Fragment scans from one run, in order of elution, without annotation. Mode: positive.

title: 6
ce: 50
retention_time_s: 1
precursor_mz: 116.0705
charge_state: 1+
data:
  70.0650: 1000
  116.0705: 219

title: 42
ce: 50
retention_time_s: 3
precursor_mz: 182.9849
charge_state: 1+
data:
  56.9909: 453
  57.9673: 534
  70.0652: 912
  72.0808: 1000
  84.0447: 632
  132.1734: 518
  156.0149: 455
  172.8651: 477

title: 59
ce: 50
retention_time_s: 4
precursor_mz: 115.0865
data:
  70.0651: 1000
  75.9086: 38
  88.9112: 43
  115.0869: 44

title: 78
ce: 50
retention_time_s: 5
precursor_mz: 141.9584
data:
  70.0651: 1000
  96.0808: 410
  114.0913: 175
  136.0237: 106

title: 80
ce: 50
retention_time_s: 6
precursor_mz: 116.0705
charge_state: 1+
data:
  70.0651: 1000
  116.0705: 213

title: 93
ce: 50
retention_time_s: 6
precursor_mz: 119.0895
data:
  41.2910: 714
  54.6098: 710
  73.0841: 1000
  91.1568: 715

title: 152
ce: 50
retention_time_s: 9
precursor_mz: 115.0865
data:
  49.2801: 39
  50.3291: 39
  59.5066: 49
  64.3520: 37
  65.7564: 43
  70.0650: 1000
  115.0867: 41

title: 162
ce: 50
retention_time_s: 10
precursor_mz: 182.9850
data:
  84.0446: 1000
  84.0806: 703
  86.0970: 618

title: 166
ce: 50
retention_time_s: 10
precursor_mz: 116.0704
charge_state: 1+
data:
  70.0651: 1000
  116.0705: 203

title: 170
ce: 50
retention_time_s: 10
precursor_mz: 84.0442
data:
  56.0494: 850
  84.0444: 1000

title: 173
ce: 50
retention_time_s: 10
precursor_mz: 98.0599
data:
  70.0651: 1000
  98.0600: 205

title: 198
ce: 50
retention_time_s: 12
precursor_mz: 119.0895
data:
  73.0841: 889
  80.8106: 896
  90.2408: 1000

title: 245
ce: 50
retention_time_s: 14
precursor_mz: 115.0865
data:
  40.0581: 41
  48.9015: 36
  70.0650: 1000
  105.0897: 38

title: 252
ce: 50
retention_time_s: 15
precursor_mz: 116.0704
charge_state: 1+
data:
  70.0650: 1000
  116.0705: 216

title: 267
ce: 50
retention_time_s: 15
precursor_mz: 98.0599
data:
  70.0649: 1000
  98.0601: 286

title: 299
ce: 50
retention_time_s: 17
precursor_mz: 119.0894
data:
  41.0061: 617
  42.8308: 549
  54.3821: 578
  54.8740: 555
  65.7473: 527
  73.0840: 1000
  73.2754: 605
  75.1775: 577
  75.8370: 604
  76.7632: 598
  103.0539: 896

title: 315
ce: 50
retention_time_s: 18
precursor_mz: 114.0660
data:
  44.0495: 1000
  68.0494: 620
  114.0656: 591

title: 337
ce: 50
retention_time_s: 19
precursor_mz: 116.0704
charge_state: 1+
data:
  70.0650: 1000
  116.0706: 223

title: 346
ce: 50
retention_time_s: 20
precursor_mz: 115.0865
data:
  46.4323: 41
  46.4796: 37
  70.0651: 1000
  81.8408: 39

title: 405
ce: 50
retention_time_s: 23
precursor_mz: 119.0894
data:
  57.1152: 973
  58.6588: 882
  73.7896: 983
  82.3554: 983
  87.6294: 943
  106.7951: 1000

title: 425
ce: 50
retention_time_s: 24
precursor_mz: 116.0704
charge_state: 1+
data:
  70.0650: 1000
  116.0705: 192

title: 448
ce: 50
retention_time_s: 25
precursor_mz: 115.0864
data:
  70.0650: 1000
  95.1325: 43
  98.9510: 36
  115.0867: 113

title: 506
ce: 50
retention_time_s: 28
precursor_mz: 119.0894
data:
  40.6278: 611
  42.5163: 571
  44.8718: 584
  48.9019: 612
  49.7256: 576
  52.4516: 612
  55.2866: 632
  73.0840: 1000
  103.6154: 647

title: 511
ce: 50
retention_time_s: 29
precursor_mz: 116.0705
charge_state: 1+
data:
  70.0650: 1000
  116.0705: 209

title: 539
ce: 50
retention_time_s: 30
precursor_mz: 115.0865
data:
  49.9428: 40
  56.0454: 35
  70.0650: 1000
  115.0873: 67

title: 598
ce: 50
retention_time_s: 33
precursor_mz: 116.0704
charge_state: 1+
data:
  70.0650: 1000
  116.0705: 204

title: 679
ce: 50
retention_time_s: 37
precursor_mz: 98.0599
data:
  70.0650: 1000
  98.0603: 341

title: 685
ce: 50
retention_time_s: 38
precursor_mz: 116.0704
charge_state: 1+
data:
  70.0650: 1000
  116.0704: 216

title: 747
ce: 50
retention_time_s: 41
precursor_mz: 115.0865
data:
  63.5380: 36
  70.0651: 1000
  96.4068: 37
  97.0755: 40
  115.0869: 99

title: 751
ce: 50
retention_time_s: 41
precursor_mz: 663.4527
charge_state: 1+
data:
  91.0539: 57
  147.1172: 52
  173.8128: 43
  197.0788: 52
  251.0470: 92
  292.0276: 47
  327.0777: 638
  358.7793: 46
  383.1414: 334
  439.2025: 417
  495.2650: 1000
  551.3290: 186
  623.3217: 49

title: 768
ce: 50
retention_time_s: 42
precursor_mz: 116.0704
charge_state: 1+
data:
  70.0650: 1000
  116.0705: 199

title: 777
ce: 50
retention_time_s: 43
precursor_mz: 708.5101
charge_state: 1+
data:
  95.0721: 163
  183.8786: 169
  305.8107: 187
  327.0776: 564
  366.1509: 174
  383.1405: 266
  439.2059: 433
  495.2659: 1000
  529.4659: 171
  551.3287: 363

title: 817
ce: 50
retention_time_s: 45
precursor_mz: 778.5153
data:
  116.0711: 1000
  130.1407: 378
  189.1805: 319
  378.1534: 369

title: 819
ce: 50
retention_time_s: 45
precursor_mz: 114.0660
data:
  44.0494: 1000
  68.0494: 705
  78.8854: 295
  114.0665: 832

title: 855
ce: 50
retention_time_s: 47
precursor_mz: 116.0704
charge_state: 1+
data:
  70.0651: 1000
  116.0706: 210

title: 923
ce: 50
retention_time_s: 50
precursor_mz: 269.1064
data:
  110.0717: 1000
  228.4052: 688
  228.4297: 448

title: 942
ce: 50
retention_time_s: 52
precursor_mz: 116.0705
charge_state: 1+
data:
  70.0650: 1000
  116.0705: 195

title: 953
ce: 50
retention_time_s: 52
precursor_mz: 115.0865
data:
  50.2022: 38
  70.0650: 1000
  80.0410: 38
  115.0866: 64

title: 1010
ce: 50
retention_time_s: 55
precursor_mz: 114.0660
data:
  44.0495: 854
  68.0494: 720
  69.0697: 316
  114.0664: 1000

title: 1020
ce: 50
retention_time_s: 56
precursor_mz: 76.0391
data:
  59.0674: 712
  76.0392: 1000

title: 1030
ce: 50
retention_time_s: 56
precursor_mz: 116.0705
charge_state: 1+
data:
  70.0650: 1000
  116.0705: 198

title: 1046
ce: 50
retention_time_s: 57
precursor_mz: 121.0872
data:
  56.0492: 123
  74.0785: 480
  103.0547: 146
  104.0576: 483
  116.9015: 96
  121.0843: 1000

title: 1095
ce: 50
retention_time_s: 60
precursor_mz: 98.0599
data:
  70.0650: 1000
  98.0600: 314

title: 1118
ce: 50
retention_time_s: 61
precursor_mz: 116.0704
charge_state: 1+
data:
  70.0650: 1000
  116.0705: 221

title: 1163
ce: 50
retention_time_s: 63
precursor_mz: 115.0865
data:
  70.0650: 1000
  70.9999: 34
  84.9827: 35
  115.0868: 94

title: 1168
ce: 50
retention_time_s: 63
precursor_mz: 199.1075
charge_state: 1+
data:
  80.1205: 812
  84.5145: 903
  85.7088: 1000
  96.5919: 823

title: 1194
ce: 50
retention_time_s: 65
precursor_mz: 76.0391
data:
  59.0676: 1000
  76.0391: 928

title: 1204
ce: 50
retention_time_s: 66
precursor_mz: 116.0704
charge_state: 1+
data:
  70.0650: 1000
  116.0705: 208

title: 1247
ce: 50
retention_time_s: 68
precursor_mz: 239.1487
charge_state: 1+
data:
  70.0652: 652
  98.0600: 1000
  157.9963: 282
  201.0519: 275

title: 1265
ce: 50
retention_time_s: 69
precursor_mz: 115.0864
data:
  40.5151: 38
  42.5786: 39
  43.3919: 46
  53.3783: 40
  55.9711: 40
  70.0650: 1000
  115.0866: 93

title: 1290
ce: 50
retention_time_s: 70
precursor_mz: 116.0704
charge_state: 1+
data:
  70.0650: 1000
  116.0705: 213

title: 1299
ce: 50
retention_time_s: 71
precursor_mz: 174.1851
data:
  42.2975: 513
  57.0700: 842
  65.4332: 490
  105.1983: 566
  107.4540: 505
  114.7148: 514
  168.7158: 571
  174.1856: 1000

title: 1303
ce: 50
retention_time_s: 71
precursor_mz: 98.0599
data:
  70.0651: 1000
  98.0600: 293

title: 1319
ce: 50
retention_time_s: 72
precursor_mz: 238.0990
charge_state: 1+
data:
  51.9240: 467
  125.0149: 1000
  175.0924: 606
  201.8941: 546

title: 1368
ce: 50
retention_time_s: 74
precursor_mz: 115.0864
data:
  44.0859: 47
  47.2512: 46
  47.9191: 42
  67.1318: 37
  70.0650: 1000
  70.1284: 46
  98.6743: 46
  115.0870: 109

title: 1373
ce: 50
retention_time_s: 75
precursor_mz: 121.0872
data:
  74.0786: 380
  93.0695: 217
  101.1407: 138
  104.0576: 598
  114.0015: 152
  121.0840: 1000

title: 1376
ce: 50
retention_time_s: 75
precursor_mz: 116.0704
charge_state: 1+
data:
  70.0650: 1000
  116.0705: 214

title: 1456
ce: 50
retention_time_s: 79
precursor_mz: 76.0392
data:
  66.5612: 485
  76.0390: 1000

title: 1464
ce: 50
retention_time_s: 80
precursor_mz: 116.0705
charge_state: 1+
data:
  70.0651: 1000
  116.0705: 213

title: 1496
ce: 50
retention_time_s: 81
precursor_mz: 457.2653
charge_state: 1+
data:
  193.0853: 968
  200.4175: 883
  228.3692: 778
  228.4480: 1000

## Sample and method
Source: Escherichia coli
Mass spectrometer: Thermo Orbitrap Exploris 240
Time: 4 h
Dose: 4x MIC
Strain: clinical isolate
Material: culture supernatant
Data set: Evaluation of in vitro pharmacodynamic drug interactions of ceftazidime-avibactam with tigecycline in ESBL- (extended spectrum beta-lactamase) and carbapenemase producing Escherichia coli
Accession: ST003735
